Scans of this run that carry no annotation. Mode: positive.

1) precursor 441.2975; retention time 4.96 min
57.9300 2 / 70.9431 2 / 73.0030 1 / 99.0321 100 / 102.0640 10 / 119.0061 1 / 139.8960 4 / 163.8930 2 / 171.0811 1 / 181.1210 4 /
184.0620 5 / 202.0660 2 / 215.9891 3 / 258.2110 1 / 284.1650 1 / 284.8061 3 / 285.2970 2 / 315.2380 5 / 334.8960 7 / 341.1860 5 /
341.7270 2 / 352.0851 41 / 391.6820 6 / 423.1920 1

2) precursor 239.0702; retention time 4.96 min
44.9201 56 / 54.9620 7 / 57.0060 18 / 58.9591 13 / 68.9700 8 / 71.0410 12 / 73.0091 35 / 81.0000 13 / 83.0220 9 / 89.0431 58 /
90.9861 80 / 95.0950 15 / 97.1280 10 / 105.0220 53 / 109.1151 5 / 119.0281 6 / 121.0411 7 / 123.0600 18 / 125.1350 7 / 132.9910 22 /
134.9861 8 / 137.0440 10 / 138.9180 5 / 145.0851 6 / 149.0280 8 / 150.9691 5 / 161.1760 8 / 163.1140 10 / 164.9931 10 / 169.0210 8 /
175.0510 7 / 178.9710 8 / 183.1240 6 / 196.7770 8 / 197.8490 5 / 221.1080 100

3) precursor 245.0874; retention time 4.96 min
54.9690 16 / 57.0341 16 / 58.0031 6 / 61.9900 6 / 68.9731 54 / 73.0180 9 / 81.0120 5 / 83.1160 12 / 84.1140 16 / 86.9151 6 /
96.9460 11 / 99.0090 21 / 101.0370 20 / 102.0580 25 / 112.0840 9 / 115.1161 100 / 127.0570 9 / 129.1340 6 / 145.0860 10 / 146.0591 5 /
161.9400 30 / 164.0510 69 / 166.0740 13 / 174.0360 5 / 189.0490 14 / 190.0531 7 / 201.9750 13 / 204.1610 37 / 205.1521 49 / 213.9540 5 /
217.9621 9 / 221.9290 10 / 223.0150 29 / 228.2461 7 / 229.2250 9 / 236.0930 7

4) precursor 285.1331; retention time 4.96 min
55.0271 31 / 56.9870 62 / 62.9390 37 / 66.9670 13 / 68.9640 13 / 70.9440 22 / 80.9891 26 / 83.1070 18 / 84.0770 36 / 84.9810 62 /
88.0910 52 / 95.1051 12 / 97.0941 17 / 99.0270 100 / 123.1560 16 / 124.9610 18 / 142.0871 59 / 143.0470 42 / 143.9951 54 / 145.0501 16 /
147.1100 14 / 159.8780 63 / 160.9310 28 / 169.9630 16 / 171.9290 16 / 178.9581 12 / 201.9120 16 / 202.9100 13 / 216.0140 19 / 222.9800 16 /
226.0330 35 / 229.1390 17 / 244.0050 75 / 267.1161 26 / 269.0170 47 / 270.9970 23

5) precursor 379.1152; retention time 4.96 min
56.9010 11 / 78.9130 10 / 80.9791 9 / 122.9110 10 / 143.1370 20 / 158.8410 17 / 162.9730 9 / 173.1990 7 / 174.8750 7 / 179.0831 10 /
189.0030 8 / 203.0851 14 / 205.9791 15 / 216.2280 27 / 232.1050 100 / 237.8280 7 / 242.8541 23 / 244.0891 9 / 249.0800 19 / 249.8481 34 /
250.2211 72 / 255.8731 26 / 259.9520 9 / 269.1130 13 / 272.2690 8 / 283.3031 14 / 285.8570 7 / 310.8170 23 / 311.2971 24 / 312.8800 8 /
319.1711 19 / 322.8151 15 / 329.2151 7 / 332.7070 7 / 338.3360 9 / 350.8430 12

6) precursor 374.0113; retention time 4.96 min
56.9761 21 / 72.9760 62 / 73.8871 11 / 80.9561 12 / 84.8970 16 / 90.9370 59 / 92.0840 24 / 163.9630 97 / 176.1471 38 / 178.1191 17 /
184.9510 13 / 191.0270 12 / 197.0961 14 / 206.9720 18 / 213.1190 70 / 214.2030 17 / 217.1301 10 / 224.7840 19 / 225.9910 20 / 231.9401 21 /
232.8550 100 / 234.1900 17 / 237.2750 12 / 250.9280 54 / 264.8000 11 / 273.2830 11 / 278.1720 32 / 285.8760 26 / 287.8760 39 / 288.2320 11 /
302.9230 15 / 327.7570 11 / 355.9301 38 / 356.2860 24 / 357.2230 13 / 358.0560 49

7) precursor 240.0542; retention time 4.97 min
56.9881 9 / 57.9780 7 / 72.9810 5 / 85.9201 15 / 88.0671 3 / 90.9981 15 / 98.9721 26 / 100.0180 8 / 103.1320 5 / 104.9980 6 /
108.9830 5 / 114.0331 3 / 116.9821 33 / 119.0120 4 / 121.0360 6 / 122.0211 5 / 124.0081 3 / 125.0361 12 / 126.0700 11 / 135.1320 3 /
156.0441 17 / 157.9631 12 / 163.9960 4 / 174.0351 8 / 180.0310 3 / 181.8620 3 / 183.1330 3 / 184.0621 17 / 204.1760 4 / 211.9751 8 /
213.8520 14 / 214.1981 5 / 216.8301 3 / 222.0800 30 / 231.9890 5 / 240.0540 100

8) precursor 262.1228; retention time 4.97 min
55.0200 20 / 58.0710 9 / 66.9610 10 / 69.1001 20 / 84.9531 23 / 90.9600 7 / 93.1180 8 / 95.0981 10 / 99.0281 100 / 114.0210 8 /
114.8560 12 / 123.0840 15 / 133.0741 9 / 145.0190 19 / 153.0321 8 / 160.0011 29 / 163.9421 12 / 169.9031 8 / 174.0181 8 / 178.2070 15 /
190.0770 7 / 194.0500 8 / 202.1470 86 / 204.0311 72 / 207.1440 12 / 207.7931 7 / 214.0390 20 / 216.1531 10 / 217.8391 10 / 218.2221 9 /
220.1620 56 / 222.0200 53 / 226.1211 20 / 244.0361 84 / 245.0071 16 / 247.2590 7

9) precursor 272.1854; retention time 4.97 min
56.9720 9 / 57.9750 13 / 61.9320 3 / 69.0960 2 / 71.0561 3 / 81.0060 8 / 83.0720 4 / 84.0940 5 / 84.9120 3 / 88.0820 5 /
99.0890 4 / 102.0531 7 / 104.0760 2 / 110.9540 3 / 123.0590 11 / 124.9440 3 / 135.0690 3 / 142.0990 7 / 142.8121 3 / 143.1720 5 /
149.0961 3 / 153.0211 6 / 164.0031 100 / 164.8680 3 / 190.1340 3 / 202.1440 4 / 202.8300 2 / 212.7841 5 / 216.1521 2 / 219.2190 2 /
222.2780 3 / 226.0970 3 / 230.0701 6 / 254.2791 3 / 256.1071 3 / 260.0010 2

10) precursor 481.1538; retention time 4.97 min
81.0790 21 / 90.8690 34 / 150.8931 19 / 152.0950 19 / 203.7751 16 / 216.9320 21 / 222.2150 15 / 222.7910 15 / 223.1611 36 / 223.9210 31 /
227.2060 22 / 228.7360 41 / 246.7320 25 / 278.8880 24 / 282.0780 23 / 297.2240 16 / 298.7960 14 / 303.8680 18 / 304.2160 19 / 306.7590 29 /
335.2070 15 / 344.9351 26 / 346.7980 33 / 351.3441 50 / 354.7920 15 / 366.9340 20 / 368.8961 16 / 391.0480 24 / 394.3470 14 / 412.3400 15 /
413.2401 100 / 420.3571 24 / 430.7971 29 / 439.1470 24 / 462.8880 21 / 463.7280 18

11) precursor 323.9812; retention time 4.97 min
56.9951 17 / 58.9810 62 / 80.9450 34 / 84.0340 12 / 87.0781 15 / 88.0131 18 / 96.9060 10 / 99.0480 12 / 101.0390 35 / 102.1370 41 /
112.1400 8 / 115.1530 26 / 120.1081 15 / 124.8580 8 / 143.0780 8 / 145.0751 23 / 163.1300 7 / 164.0251 100 / 183.0070 35 / 184.0161 16 /
200.8020 33 / 202.1260 68 / 213.9150 38 / 217.7670 15 / 222.0540 8 / 239.8240 8 / 245.1491 8 / 246.0800 22 / 255.9090 10 / 263.8330 7 /
268.1400 9 / 277.9110 8 / 286.1580 11 / 289.1261 19 / 299.9221 24 / 305.9820 12

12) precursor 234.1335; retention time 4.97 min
54.9010 14 / 56.9721 8 / 68.9260 3 / 71.0730 10 / 81.0241 3 / 83.0790 14 / 84.0841 12 / 84.9911 36 / 85.9950 3 / 88.9700 11 /
99.0181 13 / 101.0220 14 / 102.0850 12 / 102.9610 4 / 108.0261 5 / 111.0540 62 / 116.8581 3 / 122.9971 9 / 129.0750 15 / 137.0570 3 /
138.9951 3 / 143.0951 3 / 152.0771 5 / 155.0130 69 / 161.0070 3 / 173.0520 98 / 192.8620 4 / 196.0460 3 / 199.0650 18 / 202.1540 6 /
204.0390 4 / 206.1181 5 / 208.8060 4 / 210.9821 39 / 217.0970 100 / 228.9461 5

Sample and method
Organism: Homo sapiens
Instrument: Orbitrap Eclipse
Study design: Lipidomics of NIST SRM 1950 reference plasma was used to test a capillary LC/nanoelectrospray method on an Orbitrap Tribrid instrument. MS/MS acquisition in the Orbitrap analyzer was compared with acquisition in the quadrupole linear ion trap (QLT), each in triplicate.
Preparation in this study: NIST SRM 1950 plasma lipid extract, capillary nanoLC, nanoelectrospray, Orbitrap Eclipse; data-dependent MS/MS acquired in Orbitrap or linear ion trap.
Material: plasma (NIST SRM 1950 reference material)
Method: MS/MS in quadrupole linear ion trap
Title: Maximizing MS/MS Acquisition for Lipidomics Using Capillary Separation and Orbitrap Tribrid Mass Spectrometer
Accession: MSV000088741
